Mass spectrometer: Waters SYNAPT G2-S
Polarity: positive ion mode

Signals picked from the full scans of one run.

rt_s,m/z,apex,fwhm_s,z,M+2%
558,301.160,6.9e2,33,-,-
558,100.075,3.3e2,32,-,-
558,128.953,2.8e2,45,-,-
562,443.329,1.7e3,37,-,-
562,195.120,7.9e2,37,-,-
562,579.344,6.0e2,33,-,-
562,581.321,5.3e2,25,-,-
562,255.119,3.7e2,25,-,-
562,580.418,3.4e2,20,-,-
566,622.464,8.0e2,20,-,-
566,407.271,7.9e2,24,-,-
566,333.274,7.2e2,24,-,-
566,138.054,6.9e2,73,-,-
566,258.819,6.2e2,64,-,-
566,353.133,5.0e2,20,-,-
566,677.465,4.0e2,25,-,-
566,449.192,4.0e2,28,-,-
566,262.178,3.8e2,28,-,-
566,164.928,3.7e2,53,-,-
566,221.113,3.6e2,40,-,-
566,136.047,3.5e2,37,-,-
566,203.128,2.6e2,41,-,-
571,337.101,1.7e3,189,-,-
571,735.513,1.4e3,24,-,-
571,148.086,1.0e3,40,-,-
571,445.164,9.4e2,20,-,-
571,224.027,8.0e2,93,-,-
571,664.506,7.0e2,24,-,-
571,595.338,7.0e2,37,-,-
571,315.172,6.7e2,41,-,-
571,319.258,6.6e2,20,-,-
571,134.070,5.5e2,82,-,-
571,351.248,5.3e2,40,-,-
571,181.070,3.5e2,49,-,-
571,249.180,3.2e2,45,-,-
571,269.207,3.1e2,53,-,-
571,731.570,2.9e2,33,-,-
574,399.304,2.4e3,28,1,-
574,427.299,2.3e3,37,-,-
574,707.485,1.9e3,25,-,-
574,371.252,1.8e3,20,-,-
574,373.229,1.7e3,17,-,-
574,360.240,1.2e3,213,-,-
574,220.110,7.0e2,125,-,-
574,401.144,5.7e2,28,-,-
574,304.297,5.0e2,221,-,-
574,283.261,4.5e2,48,-,-
574,185.888,3.6e2,93,-,-
578,487.356,2.1e3,28,-,-
578,200.861,1.9e3,73,-,-
578,199.179,1.4e3,261,-,-
578,441.255,1.4e3,15,-,-
578,437.283,9.7e2,24,-,-
578,378.895,9.6e2,28,-,-
578,216.835,9.0e2,101,-,-
578,339.246,8.4e2,32,-,-
578,241.176,7.0e2,45,-,-
578,398.236,4.9e2,125,-,-
578,284.821,4.8e2,60,-,-
578,305.153,4.7e2,144,-,-
578,347.129,4.1e2,53,-,-
578,338.337,4.1e2,81,-,-
578,610.175,4.0e2,37,-,-
578,441.318,3.2e2,40,-,-
578,202.859,3.1e2,32,-,-
578,339.155,3.0e2,15,-,-
578,277.103,3.0e2,24,-,-
578,180.100,2.4e2,37,-,-
583,282.276,1.5e3,20,-,-
583,481.308,9.8e2,28,-,-
583,405.169,9.7e2,174,-,-
583,285.201,7.9e2,108,-,-
583,413.284,6.6e2,32,-,-
583,609.351,6.4e2,28,-,-
583,359.102,6.1e2,41,-,-
583,336.834,5.2e2,77,-,-
583,338.105,4.4e2,64,-,-
583,329.227,4.4e2,65,-,-
583,168.112,2.3e2,28,-,-
586,270.277,1.8e3,24,-,-
586,325.232,1.1e3,45,-,-
586,114.065,9.9e2,57,-,-
586,242.845,7.1e2,105,-,-
586,226.157,6.5e2,169,-,-
586,333.331,4.6e2,53,-,-
586,221.074,3.5e2,77,-,-
586,789.624,3.4e2,36,-,-
586,665.293,3.2e2,53,-,-
586,217.079,2.5e2,24,-,-
591,261.107,1.8e3,261,-,-
591,343.128,1.5e3,37,1,-
591,236.165,1.0e3,100,-,-
591,441.293,6.5e2,57,-,-
591,250.176,5.9e2,92,-,-
591,343.069,5.4e2,25,-,-
591,138.054,5.0e2,106,-,-
591,180.112,4.9e2,137,-,-
591,329.190,4.5e2,57,-,-
591,318.120,4.4e2,105,-,-
591,393.296,4.1e2,56,-,-
591,274.096,3.6e2,37,-,-
591,291.154,3.5e2,56,-,-
591,368.772,2.7e2,37,-,-
591,191.028,2.5e2,45,-,-
594,327.097,2.0e3,24,-,-
594,187.125,1.3e3,138,-,-
594,185.113,9.6e2,65,-,-
594,252.874,9.2e2,105,-,-
594,379.109,7.1e2,17,-,-
594,447.096,5.5e2,15,-,-
594,566.880,5.4e2,25,-,-
594,133.075,5.0e2,149,-,-
594,449.196,4.9e2,45,-,-
594,399.246,4.3e2,81,-,-
594,388.847,4.2e2,25,-,-
594,514.864,4.1e2,28,-,-
594,163.086,4.1e2,32,-,-
594,361.234,4.1e2,28,-,-
594,684.194,3.8e2,112,-,-
594,349.268,3.8e2,35,-,-
594,430.379,3.2e2,52,-,-
594,266.171,3.1e2,24,-,-
594,152.021,2.9e2,97,-,-
594,846.692,2.8e2,40,-,-
594,349.179,2.6e2,48,-,-
599,171.148,2.2e3,273,1,-
599,268.848,1.0e3,77,-,-
599,501.369,8.5e2,32,-,-
599,320.860,7.4e2,48,-,-
599,373.216,6.9e2,24,-,-
599,104.070,4.5e2,189,-,-
599,504.842,4.1e2,37,-,-
599,153.067,3.4e2,73,-,-
599,188.117,3.3e2,104,-,-
599,273.127,2.7e2,33,-,-
599,651.400,2.6e2,28,-,-
599,159.101,2.4e2,25,-,-
603,331.206,8.5e2,104,-,-
603,239.087,8.4e2,285,-,-
603,258.277,7.9e2,228,-,-
603,109.076,7.0e2,53,-,-
603,201.109,5.1e2,37,-,-
603,353.264,4.0e2,24,-,-
603,472.806,3.8e2,61,-,-
603,194.128,3.2e2,132,-,-
603,438.851,3.1e2,23,-,-
603,556.766,2.8e2,35,-,-
606,466.313,2.4e3,23,-,-
606,565.379,1.6e3,15,-,-
606,549.406,1.4e3,12,-,-
606,230.246,1.3e3,152,-,-
606,261.128,1.2e3,240,-,-
606,213.144,1.0e3,260,-,-
606,289.123,8.0e2,238,-,-
606,489.189,4.2e2,57,-,-
606,134.095,4.0e2,69,-,-
606,231.096,3.8e2,56,-,-
606,376.255,3.7e2,20,-,-
606,199.093,3.2e2,48,-,-
606,174.103,3.2e2,20,-,-
606,310.832,3.2e2,32,-,-
606,465.167,2.7e2,48,-,-
611,284.292,2.4e3,25,-,-
611,148.111,7.2e2,73,-,-
611,449.194,4.3e2,152,-,-
611,691.490,4.2e2,36,-,-
611,190.107,4.2e2,52,-,-
611,592.807,2.3e2,48,-,-
614,385.231,2.3e3,13,-,-
614,301.072,2.3e3,253,-,-
614,339.282,7.7e2,25,-,-
614,114.091,4.6e2,116,-,-
619,383.309,2.5e3,16,-,-
619,495.333,2.4e3,20,-,-
619,273.092,1.8e3,253,-,-
619,427.335,1.2e3,21,-,-
619,207.109,6.2e2,85,-,-
619,427.206,4.8e2,33,-,-
619,397.288,4.4e2,50,-,-
619,156.079,3.2e2,193,-,-
619,388.390,2.4e2,68,-,-
623,171.098,1.6e3,248,-,-
623,136.021,8.2e2,129,-,-
623,177.112,4.5e2,80,-,-
623,192.112,4.4e2,48,-,-
623,154.096,4.0e2,32,-,-
623,251.123,3.7e2,96,-,-
623,608.778,3.4e2,60,-,-
623,279.154,2.5e2,41,-,-
627,257.133,1.6e3,240,-,-
627,315.175,1.1e3,237,-,-
627,255.118,6.0e2,68,-,-
627,139.122,5.7e2,100,-,-
627,650.848,5.4e2,25,-,-
627,640.811,4.5e2,116,-,-
627,329.153,3.2e2,128,-,-
631,352.895,7.6e2,36,-,-
631,164.117,5.6e2,149,-,-
631,718.824,5.6e2,84,-,-
631,302.076,5.4e2,137,-,-
